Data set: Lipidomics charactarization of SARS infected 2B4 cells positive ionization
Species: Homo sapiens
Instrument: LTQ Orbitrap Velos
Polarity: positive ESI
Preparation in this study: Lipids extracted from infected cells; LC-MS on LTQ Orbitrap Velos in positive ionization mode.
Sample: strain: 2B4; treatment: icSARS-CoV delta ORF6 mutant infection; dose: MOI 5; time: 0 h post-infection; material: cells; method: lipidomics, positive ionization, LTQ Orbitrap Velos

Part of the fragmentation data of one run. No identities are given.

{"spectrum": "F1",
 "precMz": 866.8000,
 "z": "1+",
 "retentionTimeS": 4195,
 "peakList": [[537.5529, 2], [538.5610, 2], [550.5411, 2], [551.5125, 7], [552.5322, 17], [553.5316, 16], [563.5317, 12], [564.5297, 41], [565.5455, 60], [566.5433, 61], [567.5437, 63], [577.5688, 16], [578.5492, 54], [579.5532, 65], [580.5508, 24], [581.5783, 26], [591.5522, 21], [592.5804, 80], [593.5668, 100], [594.5668, 3], [595.5403, 3], [605.5624, 2], [606.5811, 9], [607.5694, 12], [620.5683, 2], [621.6022, 3], [848.8613, 2], [849.8112, 26]]}

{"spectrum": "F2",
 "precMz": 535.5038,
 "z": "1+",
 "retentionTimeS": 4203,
 "peakList": [[99.0523, 8], [121.1263, 11], [123.0715, 16], [127.0848, 13], [135.0943, 13], [137.0337, 12], [141.0998, 15], [149.0980, 10], [151.1487, 9], [155.0970, 20], [163.1572, 9], [169.0593, 13], [177.1681, 9], [183.0900, 8], [219.2045, 12], [225.1197, 33], [237.1870, 25], [255.1815, 9], [263.2426, 25], [279.3150, 12], [281.1812, 95], [289.2400, 28], [295.2173, 21], [307.2767, 67], [503.0775, 39], [517.4388, 21], [519.0654, 100], [527.0670, 33]]}

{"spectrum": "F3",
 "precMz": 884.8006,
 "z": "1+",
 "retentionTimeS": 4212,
 "peakList": [[104.1424, 4], [180.0146, 4], [184.0721, 100], [190.1427, 4], [199.9042, 4], [283.0179, 15], [345.9041, 5], [468.7298, 4], [600.5040, 5], [606.5550, 7], [628.5394, 5], [821.5707, 4]]}

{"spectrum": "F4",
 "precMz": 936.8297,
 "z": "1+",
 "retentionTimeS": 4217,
 "peakList": [[283.0556, 1], [311.3126, 2], [591.5872, 35], [598.5800, 1], [599.9743, 1], [600.6400, 2], [603.6581, 1], [625.6381, 7], [626.5202, 10], [627.6373, 2], [628.5169, 4], [631.6696, 1], [637.5715, 3], [649.5874, 1], [651.6179, 5], [652.6255, 5], [653.6224, 11], [654.5550, 18], [655.3950, 2], [656.6346, 1], [663.7882, 1], [675.6717, 1], [676.6292, 4], [677.5480, 2], [679.6713, 2], [680.6336, 2], [919.8281, 28], [936.8215, 100]]}

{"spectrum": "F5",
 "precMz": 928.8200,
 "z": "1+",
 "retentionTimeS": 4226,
 "peakList": [[269.1849, 4], [287.1967, 11], [341.3054, 5], [579.5779, 4], [599.6339, 2], [605.6852, 1], [607.5898, 100], [608.1929, 4], [627.5748, 41], [629.6218, 2], [655.6234, 3], [893.9256, 2], [911.8643, 57]]}

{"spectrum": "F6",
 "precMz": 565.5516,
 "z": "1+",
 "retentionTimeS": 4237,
 "peakList": [[113.1361, 8], [123.0930, 14], [137.1380, 17], [141.1382, 24], [151.1593, 8], [155.1212, 21], [165.1444, 7], [169.1850, 28], [183.1309, 17], [197.2359, 18], [211.2095, 10], [221.1769, 9], [225.1992, 35], [235.2519, 11], [239.1984, 86], [253.1963, 81], [263.2556, 21], [267.3334, 29], [281.2515, 100], [291.2827, 18], [297.2895, 21], [309.2857, 98], [310.2168, 15], [325.3360, 25], [341.3461, 10], [547.4476, 26], [548.4299, 36], [557.0974, 7]]}

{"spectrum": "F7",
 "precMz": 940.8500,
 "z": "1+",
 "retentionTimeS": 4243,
 "peakList": [[351.2606, 6], [580.4809, 4], [590.4056, 4], [591.6419, 19], [592.6185, 7], [593.6594, 21], [594.7141, 4], [602.6721, 4], [611.5151, 7], [613.5335, 19], [627.6242, 5], [628.6998, 8], [639.5306, 8], [641.7091, 10], [653.6780, 5], [655.6041, 12], [656.7318, 29], [657.7321, 6], [658.6003, 5], [659.6487, 29], [683.6475, 5], [684.6126, 13], [687.5859, 4], [804.8579, 4], [842.7786, 4], [856.3590, 6], [922.8033, 41], [923.9363, 100]]}

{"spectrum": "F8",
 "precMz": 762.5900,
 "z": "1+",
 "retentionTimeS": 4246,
 "peakList": [[184.0088, 100], [184.9760, 21], [186.0044, 9], [378.2361, 4], [385.2791, 1], [480.3246, 1], [505.3477, 1], [524.4756, 2], [577.5754, 12], [744.6186, 2], [745.6965, 2]]}

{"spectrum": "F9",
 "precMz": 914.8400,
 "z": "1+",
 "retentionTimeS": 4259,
 "peakList": [[283.1134, 9], [289.3381, 7], [556.6680, 11], [565.6301, 16], [566.8203, 12], [580.6151, 6], [587.6058, 18], [593.6249, 8], [605.5913, 7], [607.6852, 5], [608.8424, 16], [613.6272, 7], [615.6069, 9], [627.6850, 7], [629.7732, 13], [630.6451, 28], [631.5784, 10], [632.6472, 14], [636.6230, 6], [641.7261, 8], [653.6845, 8], [654.5999, 21], [659.6069, 10], [779.6691, 6], [783.6935, 11], [855.0783, 6], [896.9780, 36], [897.9274, 100]]}

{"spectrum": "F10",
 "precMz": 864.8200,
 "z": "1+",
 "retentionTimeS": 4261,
 "peakList": [[463.2339, 2], [509.3570, 3], [536.2548, 2], [537.5322, 5], [551.5556, 21], [563.5788, 46], [564.5627, 20], [565.5521, 98], [577.5684, 54], [578.6189, 9], [579.5508, 32], [589.7292, 5], [590.6039, 18], [591.5875, 100], [592.6050, 6], [593.6256, 9], [605.6392, 12], [609.7151, 1], [619.7261, 2], [653.7153, 2], [679.6579, 3], [733.6293, 3], [780.6821, 1], [782.6133, 4], [805.8198, 2], [829.5927, 1], [846.5408, 9], [847.8117, 48]]}

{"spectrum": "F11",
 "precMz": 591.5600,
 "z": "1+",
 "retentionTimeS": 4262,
 "peakList": [[135.1266, 22], [137.0893, 15], [151.1659, 21], [163.2098, 14], [165.1431, 18], [169.2085, 13], [179.1714, 13], [183.1586, 24], [233.2549, 13], [239.2719, 38], [247.2360, 21], [251.2732, 18], [253.3090, 43], [265.2888, 83], [267.2652, 13], [279.2336, 55], [289.2898, 32], [291.3267, 34], [307.2732, 90], [308.3544, 31], [309.3054, 68], [321.3045, 25], [323.3860, 19], [327.3257, 19], [335.3279, 53], [517.5956, 29], [535.4739, 19], [574.4673, 100]]}

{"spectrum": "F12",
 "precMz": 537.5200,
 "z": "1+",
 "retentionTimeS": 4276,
 "peakList": [[113.0738, 9], [123.0548, 4], [125.1604, 2], [127.1038, 11], [137.0971, 5], [141.0735, 17], [151.1342, 2], [155.1267, 27], [165.1660, 2], [169.1247, 13], [179.1244, 3], [183.1482, 9], [225.1930, 39], [239.1495, 13], [253.3113, 5], [257.1715, 4], [263.2476, 29], [269.3130, 5], [281.2043, 100], [282.2064, 8], [297.2553, 32], [309.3065, 7], [504.0630, 17], [505.1319, 5], [518.6116, 2], [520.0502, 49], [521.1557, 17], [528.5400, 2]]}

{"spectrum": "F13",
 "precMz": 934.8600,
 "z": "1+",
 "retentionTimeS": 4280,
 "peakList": [[549.5938, 3], [550.5433, 9], [551.5631, 8], [577.5712, 14], [578.5754, 39], [579.5784, 34], [603.7051, 4], [604.5884, 15], [605.6127, 36], [606.6112, 69], [607.6163, 73], [631.6144, 13], [632.6339, 51], [633.6340, 80], [634.6490, 85], [635.6533, 100], [659.6818, 6], [660.6669, 31], [661.6564, 44], [662.6702, 4], [663.6656, 7], [674.7234, 1], [688.7711, 4], [689.7858, 6], [900.0212, 2], [917.0981, 3], [917.9159, 68], [919.2437, 1]]}

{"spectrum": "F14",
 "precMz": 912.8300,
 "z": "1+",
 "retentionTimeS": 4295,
 "peakList": [[283.0342, 2], [545.5558, 1], [573.4376, 1], [574.5167, 2], [579.7054, 1], [580.7387, 1], [599.5086, 1], [600.5827, 2], [601.5997, 3], [602.5381, 5], [605.5936, 1], [606.5291, 1], [608.7092, 1], [627.6431, 11], [628.5728, 22], [629.6016, 4], [630.5907, 8], [631.5010, 1], [634.6551, 1], [651.5342, 1], [652.6616, 6], [655.6411, 6], [656.6979, 13], [671.0314, 1], [684.5599, 2], [895.2039, 1], [895.9498, 2], [912.8314, 100]]}

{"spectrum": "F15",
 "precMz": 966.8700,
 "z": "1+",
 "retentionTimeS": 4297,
 "peakList": [[598.6578, 4], [599.5374, 6], [619.5816, 12], [620.6835, 21], [621.8024, 21], [626.5476, 9], [627.5009, 4], [635.7427, 17], [636.7157, 15], [637.4419, 7], [641.6155, 6], [653.7363, 10], [654.7017, 18], [655.5909, 4], [664.5768, 5], [667.6078, 8], [681.6754, 8], [682.5878, 13], [684.7629, 4], [693.6785, 8], [709.8845, 4], [710.7311, 7], [881.7550, 11], [907.7593, 6], [931.8312, 5], [948.9858, 20], [949.8851, 100], [966.8815, 80]]}

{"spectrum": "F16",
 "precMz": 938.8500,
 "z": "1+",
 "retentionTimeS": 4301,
 "peakList": [[578.3875, 1], [591.5696, 1], [593.5917, 9], [599.6284, 1], [600.5842, 2], [606.5474, 2], [625.5323, 3], [626.5923, 7], [627.6848, 3], [628.5970, 6], [632.7755, 1], [633.7491, 2], [634.6675, 2], [637.6332, 1], [651.5640, 1], [653.6115, 5], [654.5621, 11], [655.5601, 10], [656.6681, 18], [657.5778, 1], [678.6349, 3], [681.6786, 3], [682.6808, 4], [683.7676, 1], [684.6484, 1], [920.8541, 1], [921.8209, 6], [938.8606, 100]]}

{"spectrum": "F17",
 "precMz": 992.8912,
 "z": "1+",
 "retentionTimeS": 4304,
 "peakList": [[313.3273, 6], [387.4430, 4], [569.5346, 3], [611.5640, 3], [624.5466, 8], [631.5240, 3], [643.5116, 5], [645.5986, 23], [646.8220, 6], [647.7477, 8], [651.7465, 7], [653.4681, 4], [664.7284, 4], [671.7738, 5], [679.5510, 3], [687.7636, 4], [693.6580, 13], [706.7488, 3], [709.4987, 5], [710.6129, 4], [745.5172, 3], [856.6732, 6], [903.7155, 2], [907.7122, 4], [913.0037, 3], [957.9487, 5], [975.9661, 100], [984.4389, 3]]}

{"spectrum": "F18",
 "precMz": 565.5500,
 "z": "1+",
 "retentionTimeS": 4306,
 "peakList": [[141.1395, 24], [151.1476, 8], [155.1052, 17], [169.1528, 34], [183.2058, 28], [197.2527, 18], [211.1713, 9], [225.1814, 12], [239.2816, 23], [253.2027, 52], [258.2197, 8], [263.3195, 9], [267.2437, 10], [281.2801, 45], [282.2484, 7], [291.2765, 18], [297.2468, 21], [309.2917, 100], [313.0311, 4], [325.3472, 9], [329.2795, 4], [341.3465, 9], [353.3738, 5], [458.7919, 6], [489.7046, 4], [505.4388, 6], [547.5037, 12], [548.5738, 9]]}

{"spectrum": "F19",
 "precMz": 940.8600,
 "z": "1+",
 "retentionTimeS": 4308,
 "peakList": [[311.1876, 4], [315.3716, 5], [591.6478, 13], [593.7617, 15], [594.6573, 35], [595.6981, 23], [600.5380, 6], [617.8746, 5], [619.7044, 5], [625.7969, 4], [626.5898, 4], [627.6292, 7], [639.6902, 8], [641.7943, 6], [653.7193, 9], [654.5452, 4], [657.0621, 5], [658.7706, 7], [659.7004, 8], [681.6752, 7], [682.8721, 4], [683.5190, 6], [698.4056, 4], [758.6827, 4], [804.6323, 5], [905.9459, 7], [923.1602, 9], [923.9510, 100]]}

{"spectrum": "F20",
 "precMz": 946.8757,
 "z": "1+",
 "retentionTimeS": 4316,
 "peakList": [[535.5709, 1], [549.5308, 11], [551.5602, 2], [563.5225, 31], [565.6124, 2], [577.5411, 43], [579.6147, 1], [589.6685, 3], [591.5557, 34], [593.6108, 2], [603.5894, 5], [605.5894, 41], [617.5706, 14], [619.5936, 27], [631.6101, 9], [633.6055, 31], [645.6100, 46], [647.6433, 100], [659.6938, 17], [661.6627, 24], [673.6481, 57], [675.7365, 8], [687.7361, 7], [701.6851, 6], [911.9490, 3], [929.8575, 55], [930.6198, 3], [946.8828, 61]]}

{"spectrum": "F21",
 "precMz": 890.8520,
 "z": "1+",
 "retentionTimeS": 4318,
 "peakList": [[505.4674, 2], [506.3040, 2], [563.5565, 26], [565.5695, 2], [566.6226, 2], [577.5461, 24], [578.6381, 4], [580.6777, 4], [589.6296, 20], [590.6875, 4], [591.5820, 100], [592.5423, 3], [603.6543, 20], [605.5823, 36], [606.6917, 32], [607.6259, 14], [608.5818, 26], [617.6003, 64], [619.6889, 7], [630.6261, 4], [631.6588, 4], [633.6888, 5], [634.6922, 10], [645.7615, 8], [754.6735, 6], [759.5506, 2], [873.0466, 11], [873.8458, 62]]}

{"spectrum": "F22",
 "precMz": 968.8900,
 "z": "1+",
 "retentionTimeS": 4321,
 "peakList": [[523.5249, 3], [599.6013, 6], [612.7594, 4], [613.6372, 4], [619.6221, 6], [620.6628, 8], [621.7082, 15], [627.6433, 4], [628.5823, 5], [632.6929, 3], [640.4229, 7], [641.6317, 10], [667.6958, 5], [669.5796, 11], [681.7595, 4], [684.7692, 13], [685.7712, 8], [686.7345, 8], [687.6864, 9], [695.7354, 6], [709.5782, 4], [712.7031, 12], [832.7318, 3], [925.7380, 4], [930.2689, 4], [950.8878, 38], [951.9965, 100], [952.9631, 3]]}

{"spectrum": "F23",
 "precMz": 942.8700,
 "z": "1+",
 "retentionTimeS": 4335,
 "peakList": [[289.3390, 12], [351.2020, 5], [397.2583, 4], [535.5213, 5], [594.7345, 15], [595.7742, 13], [602.3465, 6], [615.1927, 6], [615.8069, 4], [626.5584, 4], [631.6154, 7], [636.7429, 4], [637.5088, 4], [657.6781, 4], [658.6236, 6], [659.5804, 20], [660.4957, 6], [668.9478, 7], [669.7942, 5], [671.5190, 5], [686.8087, 5], [687.6708, 9], [759.5956, 7], [806.7084, 5], [908.0645, 6], [913.0887, 6], [924.6036, 21], [925.8730, 100]]}

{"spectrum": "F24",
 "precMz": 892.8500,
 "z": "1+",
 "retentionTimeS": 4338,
 "peakList": [[563.5794, 9], [564.6989, 6], [565.6055, 14], [577.5493, 17], [579.5686, 36], [590.8607, 4], [591.5786, 100], [592.6058, 25], [593.6479, 77], [604.6312, 5], [605.6001, 62], [606.7291, 4], [607.6201, 13], [609.5685, 3], [611.6844, 3], [618.6685, 8], [619.5972, 50], [620.8237, 5], [621.6429, 4], [633.6589, 8], [647.7158, 5], [756.6376, 3], [760.6632, 4], [761.6201, 33], [808.6011, 5], [833.6290, 4], [874.9216, 5], [875.9116, 46]]}

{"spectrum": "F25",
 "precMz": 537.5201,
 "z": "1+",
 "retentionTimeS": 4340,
 "peakList": [[113.1523, 4], [123.0799, 5], [127.0668, 14], [137.0783, 4], [141.1064, 15], [151.1414, 4], [155.0947, 11], [169.1844, 14], [179.1566, 3], [207.2399, 2], [221.2047, 3], [225.2612, 27], [239.2170, 10], [253.2670, 2], [257.2463, 5], [263.2692, 20], [281.2127, 77], [282.1957, 17], [283.0533, 3], [297.3425, 18], [299.3255, 2], [300.1457, 2], [481.4715, 3], [504.1694, 25], [505.2697, 11], [520.0258, 100], [521.1624, 28], [528.4610, 5]]}

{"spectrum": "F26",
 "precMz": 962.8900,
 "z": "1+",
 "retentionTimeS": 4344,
 "peakList": [[549.5602, 3], [550.5446, 5], [551.5989, 4], [577.5665, 32], [578.5535, 83], [579.5690, 71], [604.5909, 3], [605.6064, 11], [606.6116, 28], [607.5926, 22], [632.6730, 3], [633.6288, 8], [634.6675, 12], [635.6303, 11], [659.5989, 4], [660.6478, 21], [661.6588, 45], [662.6752, 79], [663.6641, 100], [664.6126, 3], [687.6700, 12], [688.6877, 53], [689.6912, 83], [690.6976, 4], [691.7665, 5], [716.7935, 3], [717.7196, 5], [945.8976, 74]]}

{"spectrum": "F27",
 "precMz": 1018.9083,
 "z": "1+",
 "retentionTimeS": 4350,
 "peakList": [[623.5402, 9], [624.7275, 4], [625.7064, 7], [626.6512, 12], [643.5620, 3], [649.4828, 5], [651.5886, 8], [652.5641, 3], [653.5332, 4], [673.6746, 100], [674.5471, 6], [675.7427, 4], [714.7589, 5], [719.7690, 16], [733.7927, 5], [734.7402, 8], [735.6973, 7], [736.6959, 26], [737.9716, 9], [738.9158, 7], [739.8508, 4], [762.8728, 4], [767.7550, 3], [933.7258, 10], [935.0289, 3], [983.9319, 4], [1000.9191, 5], [1001.9482, 86]]}

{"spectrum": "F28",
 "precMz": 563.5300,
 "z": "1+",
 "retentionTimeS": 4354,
 "peakList": [[121.1567, 6], [123.0587, 7], [127.1707, 5], [135.0403, 9], [137.1304, 7], [149.1360, 11], [151.1275, 7], [155.1756, 5], [163.1511, 14], [169.1920, 7], [177.1404, 7], [179.1056, 5], [183.2009, 5], [191.1595, 8], [219.1676, 8], [225.2527, 13], [233.2424, 7], [239.1961, 4], [247.2637, 8], [263.2816, 8], [265.2412, 8], [281.2883, 20], [289.2697, 45], [297.2968, 7], [307.2701, 100], [323.3758, 10], [327.2536, 4], [546.8256, 6]]}

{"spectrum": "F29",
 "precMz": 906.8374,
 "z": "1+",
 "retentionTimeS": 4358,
 "peakList": [[549.4264, 1], [551.6690, 1], [577.5740, 15], [578.7290, 2], [579.6797, 18], [604.9943, 6], [605.6263, 100], [606.7680, 5], [607.6398, 57], [625.6788, 2], [632.7639, 1], [633.6315, 21], [634.5440, 1], [635.7258, 4], [647.5601, 1], [889.8619, 11], [906.8368, 6]]}

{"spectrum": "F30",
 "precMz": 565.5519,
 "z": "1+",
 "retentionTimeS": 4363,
 "peakList": [[113.0805, 14], [123.1288, 4], [127.1278, 15], [137.1668, 3], [141.1578, 16], [155.1180, 26], [165.1586, 4], [169.1843, 30], [179.1680, 3], [183.1255, 24], [193.1965, 3], [197.2193, 18], [211.2133, 7], [221.2664, 4], [225.2671, 13], [239.2078, 24], [253.2097, 48], [257.2293, 7], [263.3223, 9], [281.2401, 38], [285.3047, 3], [291.2664, 47], [297.2101, 27], [309.2323, 100], [325.3818, 10], [509.4404, 3], [547.5500, 8], [548.4219, 4]]}

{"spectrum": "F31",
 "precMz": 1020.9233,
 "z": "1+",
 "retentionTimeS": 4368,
 "peakList": [[313.2463, 1], [613.6265, 3], [619.6007, 1], [631.9260, 1], [643.7712, 2], [651.6456, 5], [654.5862, 1], [663.7070, 10], [666.8121, 2], [671.8225, 2], [673.7693, 43], [674.6816, 2], [675.7474, 2], [690.7101, 3], [691.5504, 2], [719.9761, 3], [721.7089, 23], [735.9003, 4], [736.7916, 2], [737.8098, 3], [738.7509, 3], [798.1420, 1], [884.3792, 2], [929.9667, 2], [935.6376, 2], [976.7507, 2], [1002.8078, 6], [1003.9662, 100]]}

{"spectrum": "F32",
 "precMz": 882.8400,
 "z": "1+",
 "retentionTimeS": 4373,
 "peakList": [[551.5186, 8], [552.5342, 21], [553.5533, 20], [579.5807, 28], [580.5763, 98], [581.5552, 100], [582.2980, 4], [607.5981, 14], [608.6124, 60], [609.5956, 74], [610.3215, 3], [882.8351, 3]]}

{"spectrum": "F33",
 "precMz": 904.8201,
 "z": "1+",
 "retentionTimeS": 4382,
 "peakList": [[577.5479, 26], [578.4508, 1], [579.6829, 2], [603.5732, 61], [604.7654, 8], [605.6041, 100], [606.2494, 6], [607.5235, 3], [631.6967, 14], [633.6791, 3], [645.5574, 1], [768.6319, 1], [785.0287, 1], [887.8646, 25]]}

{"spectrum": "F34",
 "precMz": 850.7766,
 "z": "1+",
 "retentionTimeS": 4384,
 "peakList": [[523.5316, 2], [549.5516, 14], [550.5427, 2], [551.5637, 65], [552.7642, 1], [576.5618, 2], [577.5620, 100], [578.5095, 3], [579.6356, 11], [605.5872, 6], [651.6700, 1], [833.8564, 7]]}

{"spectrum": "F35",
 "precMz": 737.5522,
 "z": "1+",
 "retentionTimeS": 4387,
 "peakList": [[184.1826, 24], [185.0719, 20], [215.1144, 9], [233.2376, 9], [263.2482, 100], [339.3749, 13], [366.3423, 12], [369.2979, 23], [378.1793, 11], [466.5502, 16], [475.5569, 27], [552.3452, 9], [591.5646, 30], [601.6461, 12], [607.6285, 9], [612.5782, 9], [613.5164, 22], [619.6946, 9], [625.6656, 12], [643.6801, 9], [663.6136, 48], [664.8632, 13], [674.5272, 10], [677.7735, 26], [705.5552, 12], [719.0271, 28], [719.7803, 17], [720.5250, 12]]}

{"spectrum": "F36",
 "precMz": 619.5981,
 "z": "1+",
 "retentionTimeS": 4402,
 "peakList": [[135.1051, 6], [137.0836, 6], [151.1583, 5], [155.1211, 6], [163.1766, 7], [169.2007, 5], [177.1317, 8], [179.1694, 7], [197.2302, 5], [211.1155, 7], [219.1905, 7], [233.2186, 12], [247.2934, 7], [261.2435, 7], [265.2741, 10], [269.3335, 5], [275.3414, 7], [281.2519, 9], [289.2452, 6], [293.3242, 6], [309.3172, 6], [319.3917, 5], [335.3644, 8], [337.2995, 11], [345.4064, 43], [363.3525, 100], [373.4377, 38], [601.8096, 5]]}

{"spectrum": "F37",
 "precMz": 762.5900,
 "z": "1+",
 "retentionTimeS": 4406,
 "peakList": [[184.0086, 100], [184.9873, 20], [186.0693, 9], [378.3221, 6], [505.3636, 1], [577.5156, 11], [621.6597, 2], [744.8547, 1]]}

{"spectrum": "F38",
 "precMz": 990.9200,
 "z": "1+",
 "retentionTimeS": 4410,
 "peakList": [[577.5486, 17], [578.5650, 43], [579.5422, 33], [603.5517, 5], [604.5822, 17], [605.5862, 35], [606.5966, 55], [607.5923, 49], [632.6269, 2], [633.6048, 4], [634.6230, 4], [635.6932, 3], [660.7695, 3], [661.6683, 6], [662.6378, 12], [663.6712, 13], [687.7664, 11], [688.6713, 45], [689.6913, 73], [690.7004, 80], [691.6887, 100], [692.3498, 3], [715.7776, 5], [716.7175, 31], [717.7145, 42], [718.5635, 4], [955.9594, 3], [973.9502, 63]]}

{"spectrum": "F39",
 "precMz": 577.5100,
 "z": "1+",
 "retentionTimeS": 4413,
 "peakList": [[121.1245, 3], [123.0751, 6], [135.0489, 7], [137.1059, 6], [139.1119, 3], [149.1541, 9], [151.0802, 7], [163.1159, 2], [165.0872, 6], [173.1223, 2], [177.2095, 2], [221.2075, 3], [222.9326, 2], [237.1872, 9], [239.1710, 50], [247.2049, 20], [248.1610, 2], [265.1985, 100], [267.3279, 2], [297.3428, 5], [303.3364, 3], [313.3813, 11], [321.2533, 35], [341.3926, 5], [503.5854, 17], [521.6455, 3], [559.4208, 7], [569.0284, 8]]}

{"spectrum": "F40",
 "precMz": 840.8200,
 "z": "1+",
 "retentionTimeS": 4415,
 "peakList": [[236.0674, 20], [457.4770, 6], [505.2959, 6], [538.6019, 8], [539.5737, 17], [552.5637, 6], [553.5062, 12], [559.6242, 9], [565.6237, 10], [566.6177, 37], [567.6454, 48], [581.7112, 6], [585.7806, 9], [627.5065, 10], [641.5850, 7], [655.6538, 100], [656.5147, 9], [660.6968, 9], [677.7946, 10], [686.3942, 8], [725.6734, 12], [726.7119, 7], [755.6941, 17], [756.6559, 21], [781.6680, 15], [782.7445, 14], [822.7908, 27], [823.9615, 26]]}

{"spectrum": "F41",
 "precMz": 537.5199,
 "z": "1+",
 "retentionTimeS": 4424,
 "peakList": [[99.1133, 5], [123.1029, 3], [125.0834, 4], [141.1658, 9], [155.1494, 19], [169.2000, 12], [201.0851, 2], [225.2680, 20], [239.2291, 14], [257.3039, 3], [263.3098, 19], [269.2516, 5], [281.2454, 80], [282.1245, 21], [283.1392, 8], [297.3424, 24], [299.2202, 5], [481.1427, 5], [502.8887, 3], [504.2170, 30], [505.3705, 8], [507.4006, 3], [519.2581, 15], [520.1917, 100], [521.1630, 46], [522.3928, 3], [528.5869, 6], [529.2902, 3]]}

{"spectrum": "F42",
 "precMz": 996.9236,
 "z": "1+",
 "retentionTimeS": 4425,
 "peakList": [[579.5955, 6], [601.5724, 9], [604.6094, 4], [610.1351, 6], [627.6425, 20], [628.4676, 18], [630.6082, 6], [632.5102, 5], [643.9771, 6], [645.7728, 8], [647.7507, 22], [686.8888, 5], [692.8142, 9], [697.7742, 11], [712.5441, 44], [713.6163, 32], [714.7669, 20], [715.5963, 5], [723.5507, 9], [729.0453, 5], [738.8212, 4], [740.9077, 5], [742.4896, 5], [768.7217, 5], [912.1698, 4], [913.0146, 6], [979.0779, 15], [980.0315, 100]]}

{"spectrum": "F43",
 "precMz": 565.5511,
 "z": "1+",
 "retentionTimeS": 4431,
 "peakList": [[113.1496, 9], [123.1224, 10], [127.1681, 19], [141.1234, 24], [151.1513, 12], [155.1803, 29], [169.1435, 33], [179.1880, 5], [183.1817, 18], [193.1898, 7], [197.1696, 25], [211.2274, 13], [225.2130, 37], [253.2332, 69], [257.2744, 9], [263.2760, 18], [267.2104, 13], [281.2344, 100], [291.3313, 47], [297.2609, 32], [310.2855, 6], [323.3135, 8], [325.3431, 35], [446.0287, 5], [509.3156, 6], [547.4077, 21], [548.4160, 50], [557.2579, 6]]}

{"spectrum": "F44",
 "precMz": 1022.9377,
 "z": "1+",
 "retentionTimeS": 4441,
 "peakList": [[313.2450, 1], [607.5941, 2], [611.6415, 2], [626.6466, 1], [639.6713, 2], [647.7559, 2], [655.5325, 2], [664.7410, 3], [665.6497, 2], [673.7349, 3], [675.7579, 47], [676.8650, 5], [677.7755, 5], [691.7378, 4], [695.6973, 3], [701.8970, 2], [709.6104, 1], [720.8428, 2], [721.7275, 5], [723.7731, 5], [735.8508, 2], [749.7076, 5], [886.8183, 1], [937.7014, 2], [987.9024, 2], [997.3741, 1], [1005.9557, 100], [1022.9417, 21]]}

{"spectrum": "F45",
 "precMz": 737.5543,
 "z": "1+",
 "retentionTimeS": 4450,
 "peakList": [[184.0374, 24], [184.9686, 37], [211.1055, 17], [235.0086, 21], [251.1327, 19], [263.2612, 100], [265.1825, 32], [303.1724, 14], [313.2342, 24], [331.0472, 16], [339.2917, 15], [369.3076, 26], [377.3366, 14], [378.3615, 18], [425.4368, 19], [455.3932, 20], [473.2786, 22], [475.4285, 28], [558.5914, 14], [596.5612, 31], [602.4465, 18], [613.6130, 58], [650.8400, 15], [663.6585, 67], [681.4746, 21], [701.6967, 14], [718.6746, 18], [719.6464, 72]]}

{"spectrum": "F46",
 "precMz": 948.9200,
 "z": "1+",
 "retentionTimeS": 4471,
 "peakList": [[311.2460, 16], [515.4742, 13], [529.4568, 8], [563.7434, 10], [577.7071, 22], [578.4240, 10], [583.5958, 11], [591.5339, 8], [603.6622, 59], [605.8368, 12], [607.6733, 14], [629.6595, 28], [635.5870, 9], [643.8048, 10], [647.6357, 54], [649.6183, 24], [661.6613, 10], [664.2413, 47], [675.7434, 27], [678.0749, 9], [692.2045, 9], [695.7358, 8], [709.8645, 11], [725.3046, 9], [797.6684, 9], [891.4850, 8], [930.6652, 8], [931.9067, 100]]}

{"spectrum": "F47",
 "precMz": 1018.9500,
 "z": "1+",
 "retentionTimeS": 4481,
 "peakList": [[578.5767, 2], [579.5894, 3], [603.6283, 15], [604.6656, 35], [605.5699, 35], [606.5906, 26], [607.5947, 22], [631.7241, 5], [632.6881, 23], [633.7020, 21], [634.6943, 6], [635.5957, 5], [661.5861, 2], [662.7454, 3], [663.6995, 3], [688.7625, 7], [689.6851, 11], [690.6787, 22], [691.6941, 30], [715.7592, 4], [716.7341, 22], [717.7285, 41], [718.7388, 65], [719.7295, 100], [744.8997, 3], [745.9258, 6], [1001.0972, 3], [1002.0561, 36]]}

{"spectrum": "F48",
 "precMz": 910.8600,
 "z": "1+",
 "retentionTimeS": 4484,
 "peakList": [[133.8214, 3], [151.9443, 4], [174.9975, 5], [177.9744, 4], [274.9756, 4], [275.9915, 4], [283.0169, 100], [284.0209, 14], [286.9876, 6], [328.0789, 5], [408.9135, 5], [420.3618, 5], [447.8742, 4], [508.3817, 6], [539.6810, 5], [628.5259, 7], [650.5182, 14], [859.8265, 5]]}

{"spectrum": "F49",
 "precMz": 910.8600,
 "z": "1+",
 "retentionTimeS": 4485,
 "peakList": [[283.0024, 10], [284.0271, 2], [579.5555, 11], [580.5574, 45], [581.5662, 43], [607.7087, 25], [608.6098, 82], [609.5944, 100], [610.6602, 2], [627.5729, 2], [628.5598, 6], [629.6516, 1], [635.7611, 3], [636.6061, 16], [637.6211, 24], [649.5474, 9], [650.5327, 47], [651.5568, 9], [664.7817, 1], [668.6495, 2], [669.6498, 2], [892.6660, 2], [893.7471, 1]]}

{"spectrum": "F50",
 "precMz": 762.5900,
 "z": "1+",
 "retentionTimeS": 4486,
 "peakList": [[184.0225, 100], [185.0318, 23], [186.0030, 11], [378.3393, 4], [385.3139, 2], [475.4650, 1], [481.6524, 1], [497.4540, 2], [577.6002, 14], [621.5922, 3], [650.2444, 1], [719.4712, 1], [744.4467, 3], [745.4137, 2]]}

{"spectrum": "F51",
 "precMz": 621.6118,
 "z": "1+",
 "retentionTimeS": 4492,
 "peakList": [[113.1479, 26], [127.0698, 13], [141.1473, 26], [155.0890, 41], [169.1895, 38], [183.2113, 46], [193.1902, 7], [197.1511, 50], [211.2163, 54], [225.1589, 35], [239.1814, 60], [257.2544, 13], [267.3292, 23], [291.3533, 12], [297.2798, 34], [298.2965, 9], [309.3420, 91], [319.2106, 6], [325.3531, 12], [337.4046, 29], [347.3839, 80], [363.3846, 7], [365.3596, 100], [393.4785, 17], [565.3548, 6], [603.5905, 49], [604.3895, 12], [612.9731, 8]]}
